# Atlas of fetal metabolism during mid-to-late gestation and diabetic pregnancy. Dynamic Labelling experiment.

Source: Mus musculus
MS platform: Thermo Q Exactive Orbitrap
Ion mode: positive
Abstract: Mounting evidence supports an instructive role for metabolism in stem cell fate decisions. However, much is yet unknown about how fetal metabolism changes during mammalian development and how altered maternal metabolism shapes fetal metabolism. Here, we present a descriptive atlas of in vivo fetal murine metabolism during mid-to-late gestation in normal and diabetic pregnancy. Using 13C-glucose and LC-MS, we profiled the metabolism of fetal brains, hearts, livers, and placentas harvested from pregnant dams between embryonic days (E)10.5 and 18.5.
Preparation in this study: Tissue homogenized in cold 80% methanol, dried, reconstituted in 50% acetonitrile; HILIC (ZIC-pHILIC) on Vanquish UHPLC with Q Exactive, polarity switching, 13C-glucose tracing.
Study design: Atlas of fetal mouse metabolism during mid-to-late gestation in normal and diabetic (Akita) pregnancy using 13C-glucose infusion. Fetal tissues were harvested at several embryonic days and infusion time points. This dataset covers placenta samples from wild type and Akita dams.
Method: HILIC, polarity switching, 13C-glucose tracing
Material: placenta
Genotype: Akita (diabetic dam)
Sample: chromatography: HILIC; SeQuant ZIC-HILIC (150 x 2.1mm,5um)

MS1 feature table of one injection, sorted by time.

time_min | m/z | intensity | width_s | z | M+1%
4.23 | 132.0964 | 6.2e4 | 23 | - | -
4.23 | 144.0654 | 5.8e4 | 20 | - | -
4.23 | 94.0654 | 4.4e4 | 20 | - | -
4.23 | 163.0862 | 3.2e4 | 16 | - | -
4.23 | 176.0655 | 3.0e4 | 16 | - | -
4.23 | 171.0760 | 2.8e4 | 20 | - | -
4.23 | 302.3040 | 2.5e4 | 20 | - | -
4.23 | 222.0131 | 2.5e4 | 16 | - | -
4.23 | 212.9569 | 2.4e4 | 20 | - | -
4.23 | 176.0371 | 2.0e4 | 16 | - | -
4.23 | 174.0546 | 1.9e4 | 13 | - | -
4.23 | 206.0393 | 1.8e4 | 16 | - | -
4.23 | 139.0974 | 1.7e4 | 13 | - | -
4.23 | 237.9869 | 1.6e4 | 13 | - | -
4.23 | 163.0741 | 1.6e4 | 33 | - | -
4.23 | 139.1226 | 1.4e4 | 134 | - | -
4.23 | 244.1107 | 1.3e4 | 16 | - | -
4.23 | 370.2318 | 1.2e4 | 13 | - | -
4.23 | 74.0969 | 1.1e4 | 132 | - | -
4.23 | 351.1297 | 8.3e3 | 36 | - | -
4.29 | 144.0930 | 7.4e4 | 20 | - | -
4.29 | 213.1226 | 4.5e4 | 39 | - | -
4.29 | 120.0443 | 3.2e4 | 16 | - | -
4.29 | 129.0657 | 3.0e4 | 16 | - | -
4.29 | 192.0392 | 2.7e4 | 16 | - | -
4.29 | 231.0733 | 2.6e4 | 13 | - | -
4.29 | 232.0314 | 2.4e4 | 20 | - | -
4.29 | 227.0422 | 1.7e4 | 26 | - | -
4.29 | 147.0760 | 1.7e4 | 23 | - | -
4.29 | 87.0938 | 1.6e4 | 16 | - | -
4.29 | 162.0545 | 1.5e4 | 16 | - | -
4.29 | 216.0578 | 1.3e4 | 16 | - | -
4.29 | 222.1117 | 1.1e4 | 26 | - | -
4.29 | 290.2677 | 1.0e4 | 59 | - | -
4.29 | 175.9983 | 9.0e3 | 16 | - | -
4.34 | 144.1092 | 7.5e4 | 20 | - | -
4.34 | 300.2885 | 5.5e4 | 17 | - | -
4.34 | 174.1120 | 3.7e4 | 13 | - | -
4.34 | 208.0130 | 3.0e4 | 13 | - | -
4.34 | 282.8385 | 2.7e4 | 33 | - | -
4.34 | 170.0960 | 2.6e4 | 151 | - | -
4.34 | 514.3100 | 2.3e4 | 13 | - | -
4.34 | 248.0053 | 1.9e4 | 13 | - | -
4.34 | 320.2055 | 1.8e4 | 26 | - | -
4.40 | 219.1692 | 4.3e4 | 16 | - | -
4.40 | 266.0527 | 4.0e4 | 13 | - | -
4.40 | 180.1014 | 2.6e4 | 29 | - | -
4.45 | 136.0212 | 6.3e4 | 108 | - | -
4.45 | 421.1718 | 5.7e4 | 19 | - | -
4.45 | 182.0573 | 4.1e4 | 16 | - | -
4.45 | 84.0805 | 4.0e4 | 16 | - | -
4.45 | 188.1753 | 3.6e4 | 43 | - | -
4.45 | 141.1130 | 2.8e4 | 46 | - | -
4.51 | 139.0498 | 8.9e4 | 19 | - | -
4.51 | 102.0549 | 7.7e4 | 26 | - | -
4.51 | 147.0558 | 7.2e4 | 16 | - | -
4.51 | 135.0273 | 6.0e4 | 9 | - | -
4.55 | 179.0040 | 7.8e4 | 15 | - | -
4.81 | 176.0912 | 9.0e4 | 18 | - | -
4.86 | 365.2266 | 9.0e4 | 21 | - | -
4.96 | 78.9561 | 8.9e4 | 40 | - | -
4.96 | 202.1795 | 5.8e4 | 12 | - | -
5.06 | 112.8960 | 7.5e4 | 25 | - | -
5.06 | 245.1852 | 5.6e4 | 19 | - | -
5.11 | 135.1012 | 3.9e4 | 58 | - | -
5.11 | 109.1013 | 3.2e4 | 55 | - | -
5.11 | 338.3403 | 2.4e4 | 52 | - | -
5.11 | 123.0550 | 2.2e4 | 52 | - | -
5.11 | 217.1539 | 1.5e4 | 13 | - | -
5.11 | 256.2624 | 1.1e4 | 52 | - | -
5.17 | 275.1591 | 7.6e4 | 20 | - | -
5.17 | 162.1121 | 6.8e4 | 23 | - | -
5.17 | 204.0861 | 4.1e4 | 26 | - | -
5.17 | 144.9818 | 3.9e4 | 29 | - | -
5.17 | 171.0162 | 3.8e4 | 16 | - | -
5.17 | 178.0858 | 3.6e4 | 20 | - | -
5.17 | 186.0755 | 2.5e4 | 29 | - | -
5.17 | 213.1227 | 2.0e4 | 23 | - | -
5.17 | 155.0422 | 1.3e4 | 13 | - | -
5.17 | 353.2055 | 1.3e4 | 48 | - | -
5.17 | 678.7890 | 1.3e4 | 13 | - | -
5.17 | 277.1980 | 1.1e4 | 45 | - | -
5.17 | 122.0811 | 6.5e3 | 20 | - | -
5.17 | 228.2313 | 5.4e3 | 20 | - | -
5.22 | 260.0522 | 4.3e4 | 29 | - | -
5.22 | 109.0762 | 4.0e4 | 16 | - | -
5.22 | 171.0895 | 2.7e4 | 16 | - | -
5.22 | 141.1131 | 2.4e4 | 52 | - | -
5.22 | 126.1023 | 2.4e4 | 13 | - | -
5.22 | 230.1378 | 2.3e4 | 26 | - | -
5.22 | 383.2159 | 2.2e4 | 52 | - | -
5.22 | 125.0709 | 1.7e4 | 26 | - | -
5.22 | 176.8830 | 1.5e4 | 20 | - | -
5.22 | 273.1072 | 1.3e4 | 20 | - | -
5.22 | 208.9719 | 1.2e4 | 16 | - | -
5.22 | 245.1599 | 1.2e4 | 16 | - | -
5.22 | 168.0651 | 1.2e4 | 39 | - | -
5.22 | 128.9533 | 1.1e4 | 26 | - | -
5.22 | 220.1173 | 1.1e4 | 42 | - | -
5.22 | 279.1579 | 1.1e4 | 48 | - | -
5.22 | 86.9090 | 8.7e3 | 36 | - | -
5.22 | 228.1225 | 8.6e3 | 20 | - | -
5.22 | 283.1643 | 8.1e3 | 48 | - | -
5.22 | 139.1114 | 8.0e3 | 45 | - | -
5.22 | 149.0999 | 7.5e3 | 26 | - | -
5.22 | 536.1631 | 7.3e3 | 23 | - | -
5.22 | 240.1416 | 7.2e3 | 39 | - | -
5.22 | 84.0448 | 6.7e3 | 45 | - | -
5.22 | 171.1085 | 6.4e3 | 26 | - | -
5.22 | 87.0556 | 6.3e3 | 32 | - | -
5.22 | 117.0909 | 6.2e3 | 32 | - | -
5.22 | 159.1125 | 6.0e3 | 16 | - | -
5.22 | 111.0918 | 5.6e3 | 23 | - | -
5.22 | 89.0794 | 5.3e3 | 26 | - | -
5.22 | 126.0216 | 5.2e3 | 20 | - | -
5.28 | 194.0841 | 8.1e4 | 55 | - | -
5.28 | 234.0762 | 5.4e4 | 54 | - | -
5.28 | 233.0415 | 4.9e4 | 20 | - | -
5.28 | 96.0810 | 3.0e4 | 20 | - | -
5.28 | 244.0921 | 2.8e4 | 23 | - | -
5.28 | 365.2054 | 2.6e4 | 52 | - | -
5.28 | 176.8663 | 2.2e4 | 26 | - | -
5.28 | 192.1014 | 2.0e4 | 23 | - | -
5.28 | 160.9665 | 2.0e4 | 36 | - | -
5.28 | 213.0936 | 1.8e4 | 39 | - | -
5.28 | 233.9899 | 1.7e4 | 13 | - | -
5.28 | 292.1744 | 1.5e4 | 20 | - | -
5.28 | 232.0396 | 1.5e4 | 52 | - | -
5.28 | 193.9977 | 1.5e4 | 13 | - | -
5.28 | 228.1950 | 1.5e4 | 48 | - | -
5.28 | 405.0839 | 1.3e4 | 13 | - | -
5.28 | 152.0469 | 1.2e4 | 48 | - | -
5.28 | 146.0266 | 1.2e4 | 36 | - | -
5.28 | 492.6893 | 1.1e4 | 23 | - | -
5.28 | 314.1453 | 9.9e3 | 48 | - | -
5.28 | 80.0499 | 9.3e3 | 45 | - | -
5.28 | 283.0316 | 9.3e3 | 13 | - | -
5.28 | 260.8567 | 9.2e3 | 23 | - | -
5.28 | 168.0685 | 9.2e3 | 32 | - | -
5.28 | 126.0548 | 9.0e3 | 29 | - | -
5.28 | 230.2470 | 7.7e3 | 29 | - | -
5.28 | 369.0215 | 6.7e3 | 20 | - | -
5.28 | 122.0599 | 6.4e3 | 32 | - | -
5.28 | 81.0174 | 6.4e3 | 45 | - | -
5.28 | 340.8025 | 6.1e3 | 23 | - | -
5.28 | 636.6344 | 5.8e3 | 20 | - | -
5.28 | 299.9459 | 5.3e3 | 23 | - | -
5.28 | 130.0497 | 5.1e3 | 26 | - | -
5.33 | 78.9561 | 8.0e4 | 32 | - | -
5.33 | 243.9799 | 7.1e4 | 26 | - | -
5.33 | 204.1333 | 4.8e4 | 26 | - | -
5.33 | 126.0660 | 4.2e4 | 16 | - | -
5.33 | 786.1611 | 3.7e4 | 23 | 1 | 33
5.33 | 180.1013 | 3.5e4 | 23 | - | -
5.33 | 198.9222 | 2.9e4 | 29 | - | -
5.33 | 212.0839 | 2.2e4 | 26 | - | -
5.33 | 436.7239 | 2.2e4 | 29 | - | -
5.33 | 114.0662 | 1.5e4 | 48 | - | -
5.33 | 228.0059 | 1.0e4 | 26 | - | -
5.33 | 824.1159 | 9.3e3 | 16 | - | -
5.33 | 113.0598 | 8.8e3 | 42 | - | -
5.33 | 144.1380 | 8.6e3 | 36 | - | -
5.33 | 128.1069 | 8.0e3 | 29 | - | -
5.33 | 376.2578 | 6.9e3 | 32 | - | -
5.33 | 120.0655 | 6.4e3 | 32 | - | -
5.33 | 400.7664 | 6.2e3 | 23 | - | -
5.33 | 100.0396 | 5.3e3 | 23 | - | -
5.33 | 226.1795 | 4.6e3 | 35 | - | -
5.38 | 216.8672 | 8.8e4 | 38 | - | -
5.38 | 146.1172 | 5.7e4 | 19 | - | -
5.38 | 316.7842 | 5.6e4 | 29 | - | -
5.38 | 370.7524 | 4.6e4 | 23 | - | -
5.38 | 354.7786 | 4.0e4 | 29 | - | -
5.38 | 300.8104 | 3.8e4 | 29 | - | -
5.38 | 414.7420 | 2.5e4 | 23 | - | -
5.38 | 146.9800 | 2.2e4 | 26 | - | -
5.38 | 218.8654 | 1.9e4 | 29 | - | -
5.38 | 452.6975 | 1.9e4 | 20 | - | -
5.38 | 200.8933 | 1.8e4 | 29 | - | -
5.38 | 274.1386 | 1.6e4 | 16 | - | -
5.38 | 111.0555 | 1.6e4 | 48 | - | -
5.38 | 356.7768 | 1.5e4 | 23 | - | -
5.38 | 514.6976 | 1.5e4 | 26 | - | -
5.38 | 260.1959 | 1.3e4 | 16 | - | -
5.38 | 498.7238 | 1.3e4 | 26 | - | -
5.38 | 258.1078 | 1.3e4 | 13 | - | -
5.38 | 420.7497 | 1.2e4 | 26 | - | -
5.38 | 576.6973 | 1.2e4 | 23 | - | -
5.38 | 320.9872 | 1.2e4 | 16 | - | -
5.38 | 141.0907 | 1.0e4 | 48 | - | -
5.38 | 245.9778 | 9.8e3 | 23 | - | -
5.38 | 536.6788 | 9.5e3 | 20 | - | -
5.38 | 416.7398 | 9.1e3 | 20 | - | -
5.38 | 438.7217 | 8.8e3 | 23 | - | -
5.38 | 454.6954 | 8.4e3 | 20 | - | -
5.38 | 560.7235 | 8.0e3 | 23 | - | -
5.38 | 574.6349 | 7.3e3 | 23 | - | -
5.38 | 476.7418 | 7.2e3 | 16 | - | -
5.38 | 552.6524 | 7.2e3 | 20 | - | -
5.38 | 516.6957 | 7.1e3 | 13 | - | -
